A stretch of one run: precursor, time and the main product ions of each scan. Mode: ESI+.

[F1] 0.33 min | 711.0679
177.0324 ... 123, 179.0289 ... 82, 283.0327 ... 107, 285.0294 ... 155, 336.0330 ... 499, 338.0302 ... 999, 340.0265 ... 354, 391.0298 ... 134, 393.0258 ... 65, 442.0331 ... 88, 444.0297 ... 341, 446.0263 ... 254, 497.0291 ... 168, 499.0256 ... 175

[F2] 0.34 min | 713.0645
285.0466 ... 197, 336.0533 ... 266, 338.0506 ... 999, 340.0476 ... 798, 342.0440 ... 151, 391.0534 ... 160, 393.0503 ... 195, 444.0567 ... 332, 446.0539 ... 576, 448.0509 ... 229, 497.0598 ... 149, 499.0572 ... 372, 501.0541 ... 225, 713.0659 ... 206

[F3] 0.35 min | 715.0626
179.0400 ... 145, 285.0465 ... 172, 287.0437 ... 158, 338.0504 ... 710, 340.0476 ... 999, 342.0443 ... 462, 393.0496 ... 204, 444.0562 ... 137, 446.0536 ... 451, 448.0509 ... 455, 499.0564 ... 225, 501.0540 ... 341, 503.0496 ... 134, 715.0624 ... 229

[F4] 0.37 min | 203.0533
120.9661 ... 999, 162.1144 ... 22, 203.0540 ... 279

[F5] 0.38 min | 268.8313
104.9926 ... 790, 112.8952 ... 762, 136.9382 ... 34, 186.9945 ... 999, 204.0525 ... 21, 268.8338 ... 124

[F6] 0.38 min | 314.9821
112.8949 ... 62, 114.8919 ... 139, 116.8907 ... 81, 135.0014 ... 72, 136.9397 ... 115, 150.9760 ... 999, 166.9485 ... 64, 166.9635 ... 43, 186.9943 ... 970, 216.9270 ... 61, 227.1158 ... 56, 268.8304 ... 122, 268.9976 ... 541, 314.9802 ... 482

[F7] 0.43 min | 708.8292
136.9394 ... 377, 218.9429 ... 345, 234.9169 ... 692, 316.9205 ... 999, 332.8924 ... 613, 414.8962 ... 421, 496.9023 ... 444, 498.9046 ... 327, 512.8741 ... 852, 578.9003 ... 452, 596.8745 ... 471, 610.8512 ... 771, 676.8796 ... 318, 694.8552 ... 431

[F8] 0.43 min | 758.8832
136.9389 ... 283, 218.9424 ... 232, 234.9174 ... 398, 300.9460 ... 319, 316.9187 ... 825, 332.8931 ... 348, 414.8972 ... 249, 480.9243 ... 435, 496.9006 ... 256, 512.8751 ... 420, 578.8980 ... 613, 610.8480 ... 375, 660.8956 ... 336, 758.8788 ... 999

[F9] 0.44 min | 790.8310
218.9421 ... 348, 234.9159 ... 336, 300.9439 ... 478, 316.9196 ... 999, 332.8924 ... 316, 414.8983 ... 342, 480.9259 ... 594, 496.8953 ... 477, 512.8755 ... 354, 578.9036 ... 616, 594.8776 ... 532, 660.9061 ... 318, 758.8820 ... 806, 790.8317 ... 274

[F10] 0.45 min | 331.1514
136.9396 ... 476, 166.9482 ... 203, 217.0842 ... 114, 218.9423 ... 793, 225.0544 ... 98, 234.9160 ... 326, 243.0647 ... 271, 269.0465 ... 216, 287.0525 ... 354, 305.0637 ... 282, 316.9180 ... 336, 317.0822 ... 140, 317.1322 ... 445, 331.1493 ... 999

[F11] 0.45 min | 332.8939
136.9397 ... 999, 176.8748 ... 45, 217.0871 ... 35, 218.9431 ... 49, 234.9158 ... 595, 243.0639 ... 51, 287.0519 ... 63, 305.0656 ... 106, 316.9196 ... 70, 331.0471 ... 161, 331.0739 ... 81, 331.1519 ... 236, 331.2106 ... 246, 332.8944 ... 147

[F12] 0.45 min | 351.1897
136.9409 ... 420, 186.9944 ... 166, 234.9156 ... 999, 268.9959 ... 307, 305.0680 ... 130, 317.0732 ... 114, 331.0481 ... 371, 331.1523 ... 143, 331.2092 ... 219, 332.8957 ... 265, 333.0761 ... 195, 333.1268 ... 107, 333.1574 ... 240, 351.1920 ... 698

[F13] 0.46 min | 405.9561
160.8982 ... 109, 176.8742 ... 242, 300.9517 ... 178, 302.0309 ... 239, 302.9324 ... 145, 319.0965 ... 271, 346.0206 ... 957, 351.1900 ... 149, 383.3272 ... 224, 383.9684 ... 129, 389.1856 ... 320, 400.9224 ... 117, 401.2686 ... 174, 405.9579 ... 999

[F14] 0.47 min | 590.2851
300.9438 ... 80, 316.9224 ... 146, 405.1711 ... 82, 443.8960 ... 86, 480.9235 ... 202, 513.1762 ... 93, 530.0763 ... 94, 531.2034 ... 106, 563.3035 ... 182, 563.3795 ... 97, 579.1573 ... 99, 579.3129 ... 123, 579.3484 ... 999, 590.2765 ... 169

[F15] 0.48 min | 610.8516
136.9399 ... 179, 176.8742 ... 186, 425.1282 ... 293, 425.1395 ... 424, 453.1681 ... 252, 531.2051 ... 328, 550.8625 ... 278, 579.3460 ... 490, 590.2836 ... 654, 590.3106 ... 266, 590.3585 ... 351, 594.8795 ... 182, 595.3364 ... 999, 595.3589 ... 465

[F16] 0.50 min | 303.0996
94.9300 ... 222, 135.0815 ... 137, 136.9407 ... 146, 138.9372 ... 174, 160.9007 ... 107, 235.1572 ... 103, 258.9305 ... 176, 263.1610 ... 109, 277.0824 ... 701, 281.1196 ... 85, 281.1404 ... 310, 281.1754 ... 268, 281.2007 ... 85, 303.0995 ... 999

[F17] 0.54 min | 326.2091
59.0553 ... 54, 88.1115 ... 26, 133.0654 ... 18, 137.0981 ... 24, 193.1606 ... 39, 206.1188 ... 15, 224.1350 ... 15, 228.1955 ... 64, 249.1114 ... 32, 266.1245 ... 25, 266.1530 ... 349, 266.1803 ... 25, 309.2261 ... 150, 326.2092 ... 999

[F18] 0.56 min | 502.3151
88.0770 ... 36, 88.1140 ... 612, 119.0856 ... 21, 415.2120 ... 25, 437.1936 ... 54, 473.2629 ... 293, 502.3156 ... 999

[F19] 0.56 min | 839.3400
425.1360 ... 232, 453.1677 ... 999, 521.3070 ... 27, 839.3381 ... 119

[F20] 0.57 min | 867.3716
451.7238 ... 41, 453.1672 ... 999, 454.0621 ... 143, 454.2452 ... 68, 454.3814 ... 79, 454.4116 ... 83, 454.5547 ... 325, 454.7230 ... 151, 454.8818 ... 118, 455.0586 ... 79, 867.3675 ... 195

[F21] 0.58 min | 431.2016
119.0849 ... 382, 129.0536 ... 27, 133.0641 ... 999, 135.0801 ... 127, 151.0794 ... 22, 279.1234 ... 110, 281.1422 ... 74, 281.1593 ... 29, 297.1326 ... 295, 370.9882 ... 23, 397.1983 ... 23, 414.2137 ... 681, 414.2676 ... 71, 415.2101 ... 361

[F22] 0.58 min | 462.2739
119.0853 ... 290, 120.0877 ... 98, 129.0549 ... 23, 133.0667 ... 21, 135.0795 ... 185, 136.0824 ... 41, 281.1381 ... 86, 282.1411 ... 23, 413.9069 ... 27, 415.2097 ... 719, 416.2090 ... 33, 417.2193 ... 227, 460.2668 ... 999, 462.2729 ... 502

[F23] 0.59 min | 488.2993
74.0969 ... 230, 102.1267 ... 24, 119.0844 ... 36, 135.0838 ... 67, 279.1201 ... 23, 281.1311 ... 54, 283.1380 ... 54, 415.2108 ... 659, 416.2276 ... 35, 417.2172 ... 385, 460.2657 ... 838, 462.1969 ... 95, 462.2725 ... 999, 488.2973 ... 515

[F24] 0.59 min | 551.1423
137.0694 ... 21, 415.2085 ... 21, 453.1663 ... 999, 514.3077 ... 66, 516.3284 ... 172, 551.1494 ... 36

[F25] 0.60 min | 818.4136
119.0852 ... 126, 135.0797 ... 33, 281.1382 ... 59, 387.1782 ... 228, 404.2033 ... 126, 415.2094 ... 999, 432.2357 ... 556, 453.1646 ... 501, 516.3287 ... 23, 551.3160 ... 30, 740.4673 ... 30, 818.4078 ... 190

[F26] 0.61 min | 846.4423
119.0855 ... 141, 135.0803 ... 59, 281.1381 ... 138, 295.1167 ... 37, 397.1992 ... 37, 413.8876 ... 23, 415.2089 ... 999, 416.2416 ... 20, 432.2354 ... 466, 846.4364 ... 241

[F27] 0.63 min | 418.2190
117.0692 ... 15, 118.0732 ... 18, 119.0856 ... 481, 120.0889 ... 476, 121.0923 ... 168, 122.0946 ... 28, 133.0656 ... 18, 134.0690 ... 17, 135.0797 ... 48, 136.0839 ... 34, 137.0852 ... 21, 383.2224 ... 15, 401.1978 ... 28, 418.2212 ... 999

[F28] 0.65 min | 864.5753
119.0848 ... 161, 415.2119 ... 962, 416.2147 ... 738, 417.2179 ... 427, 418.2190 ... 480, 431.1993 ... 159, 432.2365 ... 539, 433.2407 ... 350, 434.2438 ... 290, 449.2338 ... 148, 450.2567 ... 247, 451.1555 ... 269, 453.1665 ... 999, 454.1746 ... 143

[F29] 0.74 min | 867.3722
451.7219 ... 29, 453.1660 ... 999, 454.0582 ... 24, 454.2444 ... 40, 454.3824 ... 23, 454.5567 ... 105, 454.7224 ... 21, 867.3693 ... 237

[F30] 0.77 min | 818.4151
119.0853 ... 65, 281.1392 ... 34, 331.1300 ... 118, 387.1928 ... 999, 404.2195 ... 268, 415.2114 ... 632, 432.2380 ... 230, 453.1587 ... 21, 513.1813 ... 79, 801.3990 ... 38, 818.4230 ... 298

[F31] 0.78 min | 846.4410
119.0859 ... 91, 135.0805 ... 27, 281.1388 ... 72, 415.2109 ... 999, 432.2381 ... 290, 846.4423 ... 146

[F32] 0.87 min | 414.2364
107.0864 ... 30, 119.0858 ... 999, 129.0542 ... 41, 133.0651 ... 74, 135.0801 ... 218, 199.1098 ... 23, 207.1018 ... 33, 217.1207 ... 36, 247.1335 ... 35, 263.1275 ... 240, 313.1192 ... 79, 369.1844 ... 78, 397.2011 ... 838, 414.2350 ... 606

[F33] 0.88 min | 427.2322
59.0623 ... 302, 119.0847 ... 83, 133.0645 ... 43, 135.0804 ... 75, 263.1286 ... 271, 313.1206 ... 150, 363.3196 ... 46, 369.1828 ... 147, 397.2007 ... 999, 410.3236 ... 76, 414.2374 ... 749, 414.3146 ... 92, 415.2172 ... 67, 427.2349 ... 607

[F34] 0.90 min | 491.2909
59.0630 ... 164, 184.0730 ... 132, 185.0784 ... 63, 327.2015 ... 255, 431.1514 ... 61, 432.2217 ... 80, 442.2633 ... 88, 453.3423 ... 590, 470.1917 ... 133, 470.3105 ... 298, 470.3694 ... 999, 473.2774 ... 62, 474.2741 ... 85, 489.7268 ... 99

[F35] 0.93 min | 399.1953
83.0498 ... 35, 119.0857 ... 200, 133.0639 ... 60, 175.0145 ... 42, 227.0454 ... 97, 235.1474 ... 52, 251.1273 ... 71, 283.1078 ... 39, 287.0676 ... 203, 343.1299 ... 999, 385.2985 ... 26, 399.1926 ... 717

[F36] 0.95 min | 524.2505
331.1297 ... 115, 339.0381 ... 21, 377.0905 ... 53, 387.1927 ... 62, 395.1009 ... 228, 423.1556 ... 130, 433.1533 ... 62, 450.1523 ... 26, 451.1630 ... 999, 507.2241 ... 54

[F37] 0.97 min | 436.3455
133.0639 ... 167, 205.1580 ... 81, 223.1689 ... 182, 251.1266 ... 257, 319.2617 ... 90, 355.2980 ... 92, 359.2931 ... 204, 365.2823 ... 97, 373.3095 ... 91, 383.2940 ... 384, 401.3036 ... 396, 419.3147 ... 999, 430.2584 ... 278, 436.3413 ... 729

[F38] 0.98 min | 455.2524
59.0621 ... 335, 355.2988 ... 39, 359.2970 ... 126, 365.2784 ... 40, 373.3089 ... 44, 383.2924 ... 210, 401.3045 ... 192, 419.3132 ... 422, 436.1619 ... 101, 436.1901 ... 38, 436.3411 ... 291, 437.1933 ... 194, 438.3533 ... 44, 455.2531 ... 999

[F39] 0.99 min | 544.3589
88.1125 ... 231, 184.0728 ... 30, 415.2086 ... 38, 457.2574 ... 28, 470.1132 ... 27, 471.1218 ... 45, 484.1184 ... 44, 488.1108 ... 34, 497.2934 ... 27, 515.1973 ... 27, 515.3098 ... 804, 515.3960 ... 52, 527.1837 ... 74, 544.3602 ... 999

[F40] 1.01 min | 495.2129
124.9995 ... 40, 184.0725 ... 743, 185.0761 ... 186, 407.1794 ... 104, 435.1613 ... 46, 469.2276 ... 17, 477.3129 ... 34, 486.2645 ... 34, 486.2968 ... 187, 495.2132 ... 999

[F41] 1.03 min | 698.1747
498.1487 ... 58, 521.1370 ... 106, 557.1631 ... 271, 594.1659 ... 92, 612.1768 ... 25, 616.1763 ... 999, 616.4621 ... 22, 626.1585 ... 33, 638.1586 ... 38, 656.1681 ... 991, 676.2347 ... 57, 698.1786 ... 490

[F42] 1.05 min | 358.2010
59.0621 ... 53, 149.0221 ... 59, 165.0688 ... 24, 205.0858 ... 37, 247.0536 ... 53, 274.9711 ... 28, 292.9861 ... 85, 313.1436 ... 111, 317.2014 ... 25, 320.2254 ... 25, 321.1452 ... 36, 321.2390 ... 999, 341.0919 ... 333, 358.2019 ... 305

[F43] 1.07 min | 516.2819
104.1070 ... 24, 119.0853 ... 24, 125.0005 ... 21, 146.9819 ... 60, 184.0729 ... 506, 311.2572 ... 103, 415.2107 ... 34, 457.2313 ... 384, 476.3144 ... 95, 494.3233 ... 999

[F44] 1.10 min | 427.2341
59.0616 ... 140, 119.0848 ... 31, 133.0648 ... 74, 135.0807 ... 172, 141.0671 ... 31, 156.0916 ... 27, 199.1104 ... 103, 207.1007 ... 232, 263.1288 ... 287, 355.2110 ... 21, 372.3082 ... 69, 380.3043 ... 26, 397.1995 ... 999, 427.2340 ... 196

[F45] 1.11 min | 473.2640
59.0626 ... 472, 119.0859 ... 52, 135.0792 ... 71, 281.1386 ... 84, 295.1191 ... 28, 391.1785 ... 33, 397.1999 ... 42, 415.2097 ... 517, 419.1825 ... 70, 425.2300 ... 30, 435.1562 ... 115, 443.2332 ... 50, 460.2691 ... 880, 473.2636 ... 999

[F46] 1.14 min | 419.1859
133.0641 ... 33, 135.0780 ... 41, 136.0810 ... 21, 200.1127 ... 26, 207.1003 ... 49, 208.1032 ... 55, 263.1297 ... 45, 264.1295 ... 107, 339.2633 ... 57, 383.3126 ... 24, 383.3354 ... 26, 398.2032 ... 415, 398.3257 ... 999, 419.1801 ... 356

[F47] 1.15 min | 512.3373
104.1065 ... 44, 177.1111 ... 22, 184.0724 ... 213, 327.1995 ... 78, 397.2017 ... 112, 398.2039 ... 33, 442.2597 ... 15, 442.3232 ... 21, 442.3585 ... 51, 467.3569 ... 125, 484.3804 ... 269, 494.3223 ... 49, 510.7259 ... 16, 512.3327 ... 999

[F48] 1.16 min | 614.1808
146.9817 ... 37, 385.2730 ... 44, 407.2549 ... 85, 487.2225 ... 22, 531.2451 ... 598, 544.3362 ... 22, 555.1628 ... 25, 590.3190 ... 999, 614.1814 ... 262

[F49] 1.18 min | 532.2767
104.1088 ... 22, 337.2680 ... 20, 354.2780 ... 32, 385.2724 ... 999, 467.2771 ... 24, 473.2057 ... 84, 482.3214 ... 25, 508.2762 ... 32, 515.3490 ... 24, 524.6210 ... 25, 526.2925 ... 591, 526.3453 ... 37, 532.2766 ... 557

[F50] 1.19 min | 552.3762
146.9818 ... 65, 184.0725 ... 69, 337.2739 ... 155, 476.3162 ... 35, 483.2459 ... 451, 494.3236 ... 329, 525.1772 ... 29, 542.3201 ... 999, 552.3741 ... 43

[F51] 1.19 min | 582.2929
86.0977 ... 8, 104.1079 ... 7, 162.9550 ... 35, 184.0716 ... 22, 337.2716 ... 11, 476.3268 ... 6, 483.2497 ... 35, 494.3203 ... 90, 523.2210 ... 231, 525.1868 ... 6, 526.2979 ... 6, 542.3204 ... 107, 580.4316 ... 10, 582.2950 ... 999

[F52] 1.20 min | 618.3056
104.1074 ... 21, 337.2042 ... 27, 473.1998 ... 23, 494.3254 ... 29, 502.2570 ... 53, 523.2277 ... 79, 547.2211 ... 280, 558.2843 ... 89, 559.1694 ... 65, 582.2919 ... 378, 606.2935 ... 999, 618.3030 ... 776

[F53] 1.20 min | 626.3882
184.0722 ... 177, 337.2047 ... 30, 443.1819 ... 24, 502.2572 ... 33, 547.2192 ... 38, 550.3248 ... 42, 558.2886 ... 47, 559.1671 ... 50, 568.3384 ... 999, 582.2911 ... 71, 606.2926 ... 228, 618.1809 ... 336, 618.3048 ... 264, 626.3917 ... 118

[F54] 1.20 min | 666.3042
343.1925 ... 175, 367.1882 ... 79, 497.2070 ... 77, 503.1752 ... 43, 526.2617 ... 168, 550.2607 ... 67, 568.3382 ... 390, 582.2839 ... 384, 606.2856 ... 273, 618.1810 ... 59, 618.3058 ... 62, 626.3258 ... 113, 642.3033 ... 999, 666.3057 ... 639

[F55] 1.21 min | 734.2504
367.1936 ... 159, 479.1809 ... 68, 526.2549 ... 47, 550.2587 ... 129, 557.1532 ... 49, 568.3412 ... 129, 568.3580 ... 65, 582.2767 ... 125, 606.2852 ... 323, 616.1760 ... 999, 642.3070 ... 483, 666.3085 ... 642, 666.3598 ... 66, 674.2280 ... 332

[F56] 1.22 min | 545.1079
86.0977 ... 21, 104.1077 ... 61, 124.9997 ... 39, 184.0732 ... 999, 185.0761 ... 228, 494.3240 ... 64, 527.3325 ... 169, 543.6039 ... 21

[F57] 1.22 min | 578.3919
146.9814 ... 45, 184.0729 ... 262, 361.2704 ... 42, 383.2570 ... 57, 463.2118 ... 21, 507.2463 ... 694, 520.3394 ... 733, 558.2903 ... 22, 561.2703 ... 23, 566.3196 ... 999, 578.3893 ... 83

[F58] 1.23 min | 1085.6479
184.0724 ... 38, 520.3374 ... 148, 542.3214 ... 56, 544.3378 ... 178, 566.3214 ... 52, 1063.6707 ... 999, 1085.6539 ... 833

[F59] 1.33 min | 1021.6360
184.0728 ... 92, 502.3271 ... 24, 520.3386 ... 999, 526.3278 ... 24, 544.3381 ... 338, 1021.6230 ... 491

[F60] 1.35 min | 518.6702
184.0733 ... 62, 203.1781 ... 39, 269.2271 ... 30, 330.2773 ... 50, 360.1289 ... 25, 361.2729 ... 668, 484.2809 ... 155, 502.2915 ... 999

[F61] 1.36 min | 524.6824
104.1084 ... 78, 125.0005 ... 83, 184.0726 ... 999, 185.0757 ... 563, 186.0770 ... 996, 187.0802 ... 275, 340.2762 ... 136, 463.2248 ... 100, 481.2316 ... 451, 505.3369 ... 986, 506.3385 ... 233, 520.3486 ... 112, 521.6932 ... 156, 522.3484 ... 397

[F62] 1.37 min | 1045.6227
184.0727 ... 44, 502.3282 ... 41, 520.3387 ... 817, 526.3323 ... 21, 544.3395 ... 740, 1039.6707 ... 999, 1045.6240 ... 519

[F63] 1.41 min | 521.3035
86.0975 ... 34, 104.1081 ... 192, 105.1109 ... 51, 124.9999 ... 57, 184.0735 ... 999, 185.0763 ... 260, 338.2770 ... 35, 503.3325 ... 444, 519.6739 ... 51

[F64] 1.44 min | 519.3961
86.0971 ... 34, 104.1072 ... 60, 146.9813 ... 280, 147.9850 ... 25, 184.0729 ... 364, 313.2734 ... 120, 314.2769 ... 395, 459.2473 ... 182, 460.2508 ... 999, 483.2478 ... 52, 496.3383 ... 96, 502.3278 ... 133, 517.6675 ... 37

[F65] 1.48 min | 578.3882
125.0001 ... 42, 184.0737 ... 952, 313.2735 ... 27, 459.2479 ... 59, 502.3258 ... 27, 518.3197 ... 245, 520.3399 ... 628, 552.3452 ... 99, 570.3563 ... 999, 578.3840 ... 133

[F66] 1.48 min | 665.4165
133.0850 ... 34, 177.1123 ... 34, 415.2534 ... 26, 459.2783 ... 291, 627.4658 ... 36, 644.3237 ... 24, 644.4937 ... 999, 665.4232 ... 609

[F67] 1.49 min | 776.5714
133.0853 ... 34, 177.1118 ... 27, 221.1363 ... 10, 459.2796 ... 8, 503.3035 ... 79, 591.3563 ... 147, 616.1754 ... 8, 671.4900 ... 9, 688.5182 ... 396, 759.5398 ... 16, 776.5715 ... 999

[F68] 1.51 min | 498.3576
86.0973 ... 26, 104.1071 ... 70, 105.1106 ... 26, 124.9993 ... 52, 184.0729 ... 999, 185.0759 ... 443, 186.0771 ... 327, 315.2790 ... 23, 480.3347 ... 225, 496.7547 ... 26

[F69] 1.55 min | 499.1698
104.1074 ... 52, 124.9997 ... 131, 184.0727 ... 999, 185.0751 ... 80, 186.0766 ... 106, 313.2726 ... 100, 419.2526 ... 27, 478.3283 ... 103, 481.3356 ... 54, 496.3376 ... 87

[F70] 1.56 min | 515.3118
104.1082 ... 147, 184.0729 ... 169, 185.0760 ... 75, 186.0776 ... 88, 240.0960 ... 34, 313.2724 ... 57, 449.1939 ... 40, 478.3271 ... 202, 479.3297 ... 37, 481.3361 ... 104, 496.3372 ... 57, 498.3428 ... 138, 499.3460 ... 999, 515.3118 ... 48

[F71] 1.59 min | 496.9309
60.0833 ... 21, 86.0979 ... 65, 104.1083 ... 220, 105.1112 ... 59, 124.9999 ... 102, 184.0732 ... 999, 185.0762 ... 262, 258.1097 ... 35, 313.2736 ... 53, 314.2775 ... 54, 478.3292 ... 206, 479.3331 ... 425

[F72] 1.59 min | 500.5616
124.9997 ... 109, 184.0735 ... 999, 185.0758 ... 257, 186.0780 ... 32, 313.2726 ... 38, 314.2775 ... 69, 420.2596 ... 25, 478.3282 ... 26, 479.3329 ... 131, 482.3380 ... 26, 496.3361 ... 29, 497.3389 ... 257

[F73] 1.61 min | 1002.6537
459.2474 ... 23, 496.3386 ... 284, 497.3431 ... 47, 518.3202 ... 176, 519.3232 ... 29, 561.3960 ... 504, 991.6688 ... 999, 992.6716 ... 295, 1002.6592 ... 140

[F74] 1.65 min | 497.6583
60.0830 ... 20, 86.0977 ... 56, 104.1077 ... 237, 105.1109 ... 105, 124.9998 ... 102, 184.0729 ... 999, 185.0758 ... 449, 258.1095 ... 32, 313.2733 ... 29, 314.2767 ... 96, 420.2580 ... 41, 479.3312 ... 674, 495.7552 ... 66

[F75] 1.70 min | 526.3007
124.9995 ... 22, 184.0729 ... 264, 185.0756 ... 134, 186.0773 ... 138, 315.2835 ... 26, 480.3326 ... 154, 498.3435 ... 999, 518.3237 ... 27, 526.2963 ... 34

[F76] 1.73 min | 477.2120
117.0098 ... 29, 147.0200 ... 45, 165.0309 ... 159, 183.0413 ... 225, 229.0020 ... 445, 282.2795 ... 84, 313.2735 ... 836, 379.1063 ... 94, 393.2415 ... 63, 434.2334 ... 32, 435.1678 ... 666, 436.2805 ... 269, 454.2921 ... 999, 477.2167 ... 308

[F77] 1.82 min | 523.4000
86.0974 ... 38, 104.1077 ... 208, 105.1104 ... 65, 124.9996 ... 64, 184.0732 ... 999, 185.0761 ... 318, 258.1093 ... 25, 340.2920 ... 58, 446.2729 ... 27, 505.3476 ... 579, 510.3546 ... 61, 521.6844 ... 54

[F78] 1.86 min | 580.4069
184.0728 ... 131, 501.2378 ... 35, 504.3429 ... 48, 522.3551 ... 999, 560.3101 ... 175, 580.4054 ... 83

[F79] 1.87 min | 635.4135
133.0849 ... 17, 177.1112 ... 16, 371.2232 ... 10, 415.2529 ... 147, 597.4577 ... 15, 614.1770 ... 18, 614.4805 ... 481, 618.1816 ... 14, 635.4103 ... 999

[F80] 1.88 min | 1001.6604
133.0854 ... 32, 177.1113 ... 27, 415.2526 ... 22, 459.2791 ... 290, 522.3538 ... 588, 641.4789 ... 25, 658.5067 ... 999, 1001.6591 ... 287

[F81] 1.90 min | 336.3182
89.0600 ... 171, 133.0858 ... 56, 151.0959 ... 999, 169.1569 ... 24, 298.2736 ... 84, 301.2875 ... 38, 319.2862 ... 385, 336.3208 ... 334

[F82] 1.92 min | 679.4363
133.0859 ... 15, 177.1114 ... 14, 184.0721 ... 9, 283.1767 ... 8, 327.2029 ... 8, 371.2261 ... 112, 511.2783 ... 67, 553.4276 ... 16, 570.3517 ... 66, 570.4569 ... 261, 618.1801 ... 10, 619.1826 ... 62, 621.4006 ... 7, 679.4387 ... 999

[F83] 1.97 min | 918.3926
510.3542 ... 577, 532.3354 ... 24, 575.4119 ... 999, 626.1638 ... 20, 656.1698 ... 237, 918.3989 ... 302

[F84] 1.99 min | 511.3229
86.0972 ... 27, 104.1076 ... 169, 105.1104 ... 45, 124.9995 ... 58, 184.0733 ... 999, 185.0760 ... 223, 328.2928 ... 44, 492.3437 ... 27, 493.3473 ... 380, 509.7269 ... 33

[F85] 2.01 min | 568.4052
184.0725 ... 122, 327.2885 ... 22, 473.2616 ... 146, 492.3434 ... 54, 510.3544 ... 999, 532.3360 ... 136, 568.4069 ... 90

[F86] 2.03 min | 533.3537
104.1075 ... 82, 105.1111 ... 23, 146.9813 ... 44, 328.2915 ... 61, 473.2627 ... 153, 474.2663 ... 999, 531.2740 ... 28, 531.3865 ... 682

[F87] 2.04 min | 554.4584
119.0845 ... 23, 184.0730 ... 300, 263.1276 ... 48, 327.2019 ... 54, 365.3050 ... 22, 451.2183 ... 60, 489.2368 ... 62, 496.3389 ... 205, 509.1844 ... 54, 530.3599 ... 133, 531.2724 ... 298, 548.3068 ... 188, 548.3686 ... 999, 554.4610 ... 386

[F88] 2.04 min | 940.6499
327.2020 ... 25, 451.2350 ... 21, 457.1432 ... 25, 473.2627 ... 110, 496.3400 ... 133, 509.1842 ... 40, 531.2734 ... 47, 532.3358 ... 999, 548.3720 ... 114, 554.2569 ... 380, 554.3801 ... 46, 554.4621 ... 216, 589.3204 ... 46, 940.6589 ... 340

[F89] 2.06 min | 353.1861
55.0566 ... 50, 83.0501 ... 170, 147.1153 ... 87, 159.0197 ... 88, 161.1304 ... 39, 211.0520 ... 57, 307.3022 ... 34, 317.2810 ... 64, 319.3004 ... 44, 334.3187 ... 48, 335.2925 ... 544, 336.2948 ... 213, 348.2873 ... 61, 353.1872 ... 999

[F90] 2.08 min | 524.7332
184.0726 ... 223, 487.3587 ... 999, 506.3563 ... 28

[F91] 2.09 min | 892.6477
119.0856 ... 111, 133.0641 ... 44, 133.0846 ... 26, 135.0800 ... 18, 177.1113 ... 18, 235.1466 ... 25, 263.1273 ... 198, 307.1172 ... 41, 397.1993 ... 143, 411.1797 ... 56, 531.2728 ... 812, 576.3297 ... 832, 679.4091 ... 97, 892.6533 ... 999

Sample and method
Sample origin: Mus musculus
Preparation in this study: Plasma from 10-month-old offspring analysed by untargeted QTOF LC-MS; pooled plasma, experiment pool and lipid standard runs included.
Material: plasma
Time: 10 months
Treatment: maternal control diet, no BPA
Title: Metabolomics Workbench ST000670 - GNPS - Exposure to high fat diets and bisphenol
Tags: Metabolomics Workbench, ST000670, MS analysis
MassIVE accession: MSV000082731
